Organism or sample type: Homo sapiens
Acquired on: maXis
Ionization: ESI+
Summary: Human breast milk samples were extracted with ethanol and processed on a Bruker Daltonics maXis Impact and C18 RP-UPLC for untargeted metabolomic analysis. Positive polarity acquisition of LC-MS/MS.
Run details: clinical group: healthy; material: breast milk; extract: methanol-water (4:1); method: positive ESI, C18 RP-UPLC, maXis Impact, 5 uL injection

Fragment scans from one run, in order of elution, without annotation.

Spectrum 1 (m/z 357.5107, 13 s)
97.0290(2527),
155.0195(2800),
171.0346(2688),
175.0320(2578),
175.0428(2822),
185.0300(2520),
187.0275(3269),
189.0415(3362),
205.0391(2878),
245.0503(5620),
246.0524(4683),
247.0498(10000),
263.0616(2532),
265.0594(4912)

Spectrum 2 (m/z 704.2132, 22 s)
145.0496(454),
163.0605(1266),
325.1130(492),
353.0915(526),
362.0963(3108),
365.1056(10000),
366.1087(617)

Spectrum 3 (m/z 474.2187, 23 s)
85.0276(497),
86.0978(2124),
91.0395(437),
132.1022(10000),
133.1070(760),
134.0446(301),
145.0513(654),
163.0585(1016)

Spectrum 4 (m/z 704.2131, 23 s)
145.0499(461),
163.0602(1395),
272.0659(311),
325.1133(517),
353.0914(519),
362.0970(3391),
365.1057(10000),
366.1103(656)

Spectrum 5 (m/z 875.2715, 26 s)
353.0905(325),
362.0974(10000),
363.1013(770),
533.1542(1169),
533.6559(461)

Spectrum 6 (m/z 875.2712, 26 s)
353.0896(479),
362.0975(10000),
363.1039(519),
533.1557(1210),
533.6552(532)

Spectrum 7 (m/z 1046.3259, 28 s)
163.0608(488),
325.1146(817),
343.1212(444),
362.0971(10000),
363.1020(1014),
365.1025(1549),
533.1538(4377),
533.6550(1989),
534.1569(797),
534.6565(371)

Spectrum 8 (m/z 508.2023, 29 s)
103.0545(426),
120.0810(10000),
121.0823(731),
149.0603(765),
166.0862(6670),
167.0902(652),
365.1042(1266)

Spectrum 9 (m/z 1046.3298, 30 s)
163.0608(849),
325.1125(626),
343.1220(644),
362.0973(10000),
363.1002(834),
365.1042(1482),
533.1525(4683),
533.6595(1866),
534.1553(685),
534.6637(316)

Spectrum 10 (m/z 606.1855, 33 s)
182.1100(692),
191.0385(3474),
200.0397(1276),
209.0498(737),
242.0632(811),
261.0327(1792),
264.0646(1871),
272.0648(3757),
281.0716(901),
309.9797(720),
353.0928(2279),
362.0992(10000),
365.1047(2030),
435.1227(3276)

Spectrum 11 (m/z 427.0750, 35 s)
124.9893(776),
143.0006(945),
152.9867(1132),
158.9982(748),
189.0061(1309),
200.0506(1138),
201.0081(1268),
204.0314(798),
238.0336(917),
255.0352(776),
261.0273(7603),
262.0408(1399),
279.0402(10000),
321.0558(844)

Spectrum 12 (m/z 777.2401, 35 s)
264.0736(1492),
276.9971(760),
281.0698(826),
295.0132(1680),
353.0918(2566),
362.0991(10000),
363.0955(892),
397.0435(3618),
415.0496(2549),
433.0185(4302),
435.0127(1586),
435.1278(9658),
436.1285(1393),
438.0845(887)

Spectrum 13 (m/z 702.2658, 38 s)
91.0419(407),
145.0511(2255),
163.0607(4658),
164.0650(393),
200.0434(350),
263.0606(381),
272.0653(770),
281.0712(1265),
325.1138(1949),
344.0850(495),
353.0934(2207),
362.0966(10000),
363.1014(507),
365.1083(1993)

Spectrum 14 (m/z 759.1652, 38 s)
261.0347(1466),
279.0385(2070),
321.0484(7144),
322.0516(742),
393.0699(1164),
417.0480(2646),
418.0530(2169),
435.0596(3042),
437.0583(1016),
438.0885(818),
483.0989(10000),
484.1022(1466),
603.1400(3538),
604.1365(1197)

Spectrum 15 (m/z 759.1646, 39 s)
261.0292(3923),
279.0362(6367),
321.0541(3669),
365.0985(2200),
381.0872(1021),
417.0479(5571),
419.0456(1421),
435.0542(3118),
436.0572(1462),
483.1031(10000),
484.0977(1414),
543.1237(1083),
603.1379(3579),
604.1483(2573)

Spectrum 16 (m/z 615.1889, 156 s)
301.0713(1174),
301.1250(726),
302.0786(833),
323.0468(657),
337.1060(10000),
337.2006(562),
338.1051(1451),
339.1176(524),
373.2204(833),
401.9319(575),
445.3036(549),
482.8630(524),
486.1054(555),
579.0132(594)

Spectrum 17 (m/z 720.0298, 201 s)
116.0718(6250),
153.1016(3445),
157.0963(4075),
181.0966(2654),
183.1500(8877),
211.1438(6069),
215.1407(2729),
240.1355(4355),
298.1774(7920),
309.1561(2791),
327.1710(4082),
371.2293(10000),
581.3590(3103),
668.3956(3870)

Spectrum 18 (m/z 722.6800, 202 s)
116.0710(10000),
129.1014(6089),
157.0984(3047),
183.1487(5786),
185.0932(3633),
211.1435(3411),
240.1324(5200),
298.1783(5562),
353.2194(3079),
370.1752(4102),
371.2287(9663),
468.2857(3484),
668.3980(5127),
669.3920(2888)

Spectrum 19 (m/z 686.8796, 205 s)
110.0744(2227),
119.0821(3638),
183.1481(3711),
195.0765(3525),
211.1439(3384),
230.1132(10000),
252.1114(2249),
282.1855(2620),
365.2041(2306),
415.2541(1930),
448.2336(2264),
572.3321(4417),
615.3577(1792),
622.0374(1862)

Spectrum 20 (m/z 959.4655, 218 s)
143.1155(610),
183.1488(2961),
184.1619(425),
189.1204(437),
211.1467(1987),
240.0989(525),
286.1757(10000),
287.1781(1627),
385.2446(1017),
672.3163(680),
830.8705(478),
858.6597(440),
858.8962(446),
888.1786(466)

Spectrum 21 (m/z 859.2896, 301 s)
120.0794(1796),
136.0728(1433),
169.1307(1472),
183.1489(4253),
198.1205(1572),
211.1421(4385),
226.1176(10000),
226.1479(1572),
227.1044(1406),
233.1264(1456),
323.1652(1971),
354.1783(2812),
507.2212(2211),
511.2827(1483)

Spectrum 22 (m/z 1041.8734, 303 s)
136.0764(2876),
183.1490(4453),
197.1260(2644),
198.1226(2703),
211.1428(5210),
226.1183(10000),
268.1616(2078),
323.1677(2119),
327.1639(2091),
339.2014(2502),
354.1769(2405),
436.2596(3777),
437.2595(2041),
624.3649(1980)

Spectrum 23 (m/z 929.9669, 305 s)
110.0714(1547),
115.0853(1401),
183.1481(3823),
197.1285(1865),
211.1444(2891),
226.1175(10000),
227.1250(1578),
245.1291(2286),
282.1784(1409),
323.1689(2969),
325.1862(1338),
511.2940(1364),
598.3033(1710),
624.3737(1801)

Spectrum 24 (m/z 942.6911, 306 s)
183.1511(4712),
198.1240(2012),
211.1449(4373),
217.1343(2141),
226.1197(10000),
242.1455(1665),
323.1685(3896),
396.2280(1775),
436.2509(2605),
453.2476(1808),
470.2545(1503),
494.2730(1534),
624.3706(2289),
697.3745(1534)

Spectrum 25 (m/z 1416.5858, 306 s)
86.0998(2067),
183.1496(2032),
193.1016(1372),
226.1189(10000),
309.1505(1407),
309.1803(3167),
327.1696(1667),
341.1810(9746),
436.2505(2195),
453.2512(1627),
511.2894(1401),
552.3036(1604),
624.3795(1564),
1407.8817(1431)

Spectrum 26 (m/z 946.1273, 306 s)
169.0972(2001),
183.1505(4839),
198.1198(1730),
211.1420(3569),
226.1174(10000),
226.1557(2532),
282.1818(1487),
323.1712(2395),
354.1749(2285),
436.2542(1720),
453.2465(1597),
470.2412(1786),
511.2903(1797),
624.3682(3496)

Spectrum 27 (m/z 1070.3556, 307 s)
183.1498(3821),
211.1449(3774),
226.1202(10000),
226.1539(3069),
260.1065(2450),
280.1695(2385),
323.1718(2791),
327.1657(2235),
354.1756(2598),
436.2584(3650),
507.2221(2209),
511.2844(3293),
624.3698(2253),
697.3784(2219)

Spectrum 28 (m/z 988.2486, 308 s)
129.1040(1713),
183.1476(4473),
198.1250(1578),
211.1439(5186),
226.1189(10000),
226.1576(1952),
323.1710(3542),
354.1748(2676),
436.2554(2671),
511.2857(1606),
624.3712(2515),
640.3805(1903),
697.3748(1606),
753.4451(2146)

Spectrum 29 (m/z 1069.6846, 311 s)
183.1512(5464),
198.1246(2041),
211.1454(5996),
226.1192(10000),
226.1586(2695),
282.1792(2134),
323.1713(2235),
327.1668(2328),
339.2103(2031),
436.2585(2469),
470.2384(2377),
598.3005(2240),
624.3641(3958),
1059.6100(2333)

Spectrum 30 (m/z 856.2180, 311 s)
183.1533(3220),
198.1246(2173),
211.1451(3259),
217.1340(3179),
226.1187(10000),
233.1294(2106),
323.1705(2126),
324.2265(2079),
339.2052(1724),
339.2348(1804),
354.1789(2380),
408.2469(1925),
494.2763(1737),
511.2850(1918)

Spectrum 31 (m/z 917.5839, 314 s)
115.0846(2654),
183.1490(4854),
197.1288(4473),
211.1445(6597),
226.1209(10000),
226.1543(2288),
245.1271(2063),
268.1296(2661),
323.1729(2002),
327.1681(1995),
354.1778(2593),
436.2567(1981),
453.2457(3948),
624.3808(2499)

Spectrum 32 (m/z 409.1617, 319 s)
166.9709(679),
167.0203(608),
199.8577(620),
218.9002(620),
230.9210(679),
236.0782(673),
269.9349(709),
281.0727(667),
292.9650(903),
319.1916(1263),
325.9521(714),
337.2127(720),
355.9449(638),
409.1582(10000)

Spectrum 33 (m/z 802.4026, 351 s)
213.9432(468),
220.0375(2974),
221.0461(566),
250.0469(574),
286.0732(566),
296.0478(558),
337.2736(10000),
338.2783(3738),
430.1224(603),
437.1945(525),
452.4577(464),
466.1283(767),
549.8657(496),
556.3018(1514)

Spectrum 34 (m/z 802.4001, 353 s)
220.0349(3650),
250.0505(823),
326.3379(817),
337.2753(10000),
338.2748(4390),
365.0757(733),
367.0900(726),
450.2690(803),
473.5262(746),
556.3020(1515),
557.3141(1521),
637.8307(809),
697.0037(817),
767.3812(851)

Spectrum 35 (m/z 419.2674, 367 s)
211.1000(1157),
229.1112(1945),
230.1150(438),
247.1220(5977),
248.1232(429),
265.1323(10000),
266.1389(936),
283.1414(1172),
284.1458(313),
401.2553(311),
419.2689(374)

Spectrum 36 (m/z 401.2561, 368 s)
161.0172(315),
190.9599(340),
211.0958(622),
229.1120(1716),
230.9001(312),
238.9006(374),
247.1226(4771),
248.1248(360),
249.1534(591),
265.1323(10000),
266.1348(533),
283.1460(1412),
309.1741(709),
359.2500(371)

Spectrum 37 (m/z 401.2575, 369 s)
157.0227(885),
212.1058(672),
223.0192(645),
229.1115(1823),
231.1435(1031),
244.0573(851),
247.1202(4424),
248.1279(1624),
249.1498(2329),
262.0623(638),
265.1335(10000),
266.1336(1431),
283.1424(931),
341.1952(718)

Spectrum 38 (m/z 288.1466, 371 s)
99.0645(638),
105.0671(638),
147.1163(724),
153.0703(638),
185.0171(1055),
211.0989(2915),
212.1018(847),
223.0362(675),
229.1115(2903),
247.1198(5811),
260.1217(816),
265.1316(10000),
266.1335(902),
283.1465(2798)

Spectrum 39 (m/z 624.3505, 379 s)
154.0840(370),
337.2740(942),
393.9725(301),
455.9868(355),
475.9963(304),
477.9875(553),
540.0032(1414),
558.0156(408),
570.3168(313),
622.0287(10000)

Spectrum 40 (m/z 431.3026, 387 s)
112.0278(1876),
131.0021(3777),
149.0118(3022),
167.0231(4690),
183.1738(1689),
203.1120(5410),
223.0495(7437),
239.1331(2319),
257.1427(3123),
275.1532(10000),
293.1643(3513),
294.1958(4619),
331.1794(7344),
349.1903(7378)

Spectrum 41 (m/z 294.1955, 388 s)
95.0837(1240),
109.1028(856),
131.0014(2803),
149.0118(3972),
151.0148(479),
153.0078(837),
167.0244(5728),
223.0498(2040),
239.1316(2379),
257.1412(3962),
257.2105(1310),
258.2115(531),
275.1538(10000),
276.1563(1302)

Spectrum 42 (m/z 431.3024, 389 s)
131.0020(2305),
149.0134(6201),
167.0245(5513),
203.1098(2629),
223.0508(10000),
239.1313(2484),
257.1400(2484),
275.1520(8159),
276.1565(1974),
293.1657(3994),
294.1979(2384),
331.1787(8413),
349.1900(4785),
350.1931(1436)

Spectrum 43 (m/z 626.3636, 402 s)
189.0315(844),
323.2199(1210),
325.2276(673),
339.2863(3660),
340.2907(1470),
351.1867(1145),
393.9875(844),
457.9868(767),
540.9973(1033),
554.3176(726),
573.3290(791),
622.0287(1281),
623.0320(10000),
624.0359(5498)

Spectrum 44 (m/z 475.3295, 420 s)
239.1344(826),
257.1444(1688),
258.1470(463),
275.1523(10000),
276.1569(1571),
277.1621(382),
293.1639(3704),
311.1783(398),
341.2173(335),
439.3044(348),
457.3157(598),
475.3348(345)

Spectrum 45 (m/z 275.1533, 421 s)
128.9857(333),
149.0145(247),
153.0893(194),
165.0082(243),
186.9947(190),
239.1298(2423),
239.1996(212),
256.1781(212),
257.1430(3435),
257.1784(216),
258.1456(255),
258.2764(302),
259.1523(247),
275.1528(10000)

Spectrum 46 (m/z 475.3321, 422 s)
111.0851(382),
169.0595(368),
239.1339(1707),
257.1440(3071),
258.1504(913),
261.1381(433),
275.1536(10000),
275.2241(368),
276.1567(2131),
293.1650(6318),
311.1737(718),
312.1853(431),
353.1926(461),
398.9668(385)

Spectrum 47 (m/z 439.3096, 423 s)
125.0255(503),
169.1375(512),
190.9661(558),
195.0240(563),
239.1381(1066),
240.1353(586),
257.1472(2013),
275.1529(10000),
276.1568(1259),
293.1624(6426),
294.1703(695),
296.1691(649),
339.2089(512),
353.1866(631)

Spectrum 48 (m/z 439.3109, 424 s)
104.9592(597),
133.0318(569),
152.9815(637),
164.9841(535),
233.0792(711),
239.1338(893),
257.1433(2656),
269.0256(569),
275.1540(10000),
276.1574(984),
293.1652(5737),
293.2297(552),
419.1854(609),
437.1983(717)

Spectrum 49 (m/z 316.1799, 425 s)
116.9873(512),
147.1188(540),
149.0616(1266),
159.0429(610),
239.1302(1494),
251.2374(483),
257.1417(3154),
275.1525(10000),
276.1549(1163),
277.1857(586),
291.1210(528),
293.1642(2428),
294.1663(1118),
311.1790(1052)

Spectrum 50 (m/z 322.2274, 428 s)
112.0290(3796),
124.1223(707),
131.0010(2590),
131.0804(807),
149.0101(1177),
167.0219(2598),
223.0484(3191),
232.0615(720),
267.1645(1682),
285.1753(4185),
303.1867(10000),
304.1851(1602),
305.1964(740),
306.1626(660)

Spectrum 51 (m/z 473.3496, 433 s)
112.0276(1328),
131.0021(2769),
149.0125(1973),
167.0224(3503),
217.1256(4563),
223.0489(6743),
285.1728(2634),
303.1852(10000),
304.1850(1373),
321.1945(2355),
322.2249(3313),
359.2113(6689),
360.2143(1940),
377.2192(4163)

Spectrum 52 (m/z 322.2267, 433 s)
95.0841(970),
109.1069(545),
112.0285(991),
131.0035(1555),
149.0117(3396),
167.0231(1754),
185.0300(734),
211.2039(452),
223.0480(1794),
267.1628(2449),
285.1731(4663),
285.2419(1193),
303.1841(10000),
304.1885(1241)

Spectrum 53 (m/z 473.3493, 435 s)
112.0284(1458),
149.0124(2832),
167.0220(3345),
217.1262(4333),
223.0495(7437),
267.1621(2092),
285.1728(2815),
303.1844(10000),
304.1873(2961),
321.1958(2186),
322.2277(3779),
322.7242(1766),
359.2131(5161),
377.2231(3794)

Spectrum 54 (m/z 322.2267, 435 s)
131.0022(3364),
149.0134(3564),
167.0224(5166),
175.0208(652),
223.0495(1018),
241.0592(670),
265.1422(795),
267.1605(1722),
285.1732(2300),
285.2399(812),
286.1725(1522),
299.1308(812),
301.1696(950),
303.1844(10000)

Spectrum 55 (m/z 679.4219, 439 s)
285.1723(2014),
303.1830(10000),
304.1876(1702),
321.1956(2030),
341.1998(2388),
359.2122(5400),
375.2492(1321),
376.2590(631),
377.2202(1790),
395.1848(1132),
551.3849(663),
569.4063(2515),
570.4257(687),
587.4224(1018)

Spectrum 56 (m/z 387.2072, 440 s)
125.9598(544),
137.0175(681),
202.0222(818),
267.1642(1549),
285.1690(1624),
286.1734(875),
295.9970(762),
303.1833(10000),
304.1925(674),
311.9537(569),
321.1940(2642),
323.1939(706),
367.1505(674),
385.3040(606)

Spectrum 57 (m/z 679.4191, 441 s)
285.1736(3301),
303.1827(10000),
304.1901(2820),
315.1610(1183),
321.1910(2007),
333.1760(1098),
341.2020(2539),
342.2086(1367),
343.2172(1110),
359.2093(5874),
360.2164(1738),
375.2536(2771),
377.2243(1238),
569.4077(1927)

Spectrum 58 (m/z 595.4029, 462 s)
317.1790(8130),
318.1837(1711),
335.1899(10000),
336.1923(1188),
337.1949(356)

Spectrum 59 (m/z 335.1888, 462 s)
128.9859(1281),
130.9995(1721),
140.9904(1142),
154.9989(1125),
165.0000(1188),
170.9934(1230),
172.9853(1053),
174.9925(1079),
189.0049(1625),
203.0193(1184),
317.1793(7080),
318.1823(1998),
333.1513(1709),
335.1889(10000)

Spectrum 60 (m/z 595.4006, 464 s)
317.1774(6587),
317.2196(411),
318.1819(1505),
335.1900(10000),
336.1926(1343),
337.1647(390),
353.1991(401)
